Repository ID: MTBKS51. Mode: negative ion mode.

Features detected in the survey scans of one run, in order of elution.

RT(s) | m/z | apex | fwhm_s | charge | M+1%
631 | 179.843 | 9.9e0 | 4 | - | -
631 | 161.849 | 7.5e0 | 5 | - | -
632 | 180.861 | 1.2e1 | 5 | - | -
632 | 173.869 | 9.7e0 | 4 | - | -
632 | 207.837 | 8.1e0 | 5 | - | -
633 | 405.272 | 1.0e1 | 4 | - | -
633 | 114.937 | 1.0e1 | 3 | - | -
633 | 208.823 | 8.1e0 | 6 | - | -
633 | 158.845 | 8.1e0 | 3 | - | -
633 | 125.872 | 4.4e1 | 9 | - | -
633 | 179.837 | 1.0e1 | 3 | - | -
634 | 137.008 | 3.2e1 | 20 | - | -
634 | 174.829 | 3.0e1 | 19 | - | -
635 | 100.931 | 2.1e1 | 9 | - | -
635 | 318.719 | 8.1e0 | 5 | - | -
636 | 172.830 | 5.7e1 | 6 | - | -
636 | 145.934 | 1.0e1 | 8 | - | -
636 | 177.841 | 8.3e0 | 6 | - | -
636 | 127.872 | 2.9e1 | 4 | - | -
636 | 164.834 | 2.1e1 | 5 | - | -
636 | 141.869 | 1.9e1 | 4 | - | -
636 | 485.275 | 8.5e0 | 4 | - | -
636 | 135.900 | 7.1e0 | 7 | - | -
637 | 127.869 | 3.5e1 | 14 | - | -
637 | 162.839 | 6.4e1 | 54 | - | -
637 | 117.931 | 1.6e1 | 3 | - | -
637 | 146.938 | 1.1e1 | 4 | - | -
638 | 179.843 | 1.3e1 | 9 | - | -
638 | 442.159 | 9.1e0 | 4 | - | -
638 | 178.836 | 7.2e0 | 5 | - | -
639 | 159.874 | 1.4e1 | 5 | - | -
639 | 134.983 | 7.1e0 | 3 | - | -
641 | 143.867 | 1.2e1 | 7 | - | -
641 | 162.985 | 1.1e1 | 8 | - | -
642 | 168.836 | 5.4e1 | 31 | - | -
642 | 199.808 | 4.4e1 | 4 | - | -
642 | 118.993 | 1.0e1 | 4 | - | -
642 | 153.873 | 9.1e0 | 4 | - | -
645 | 339.205 | 1.0e1 | 4 | - | -
645 | 177.845 | 8.1e0 | 4 | - | -
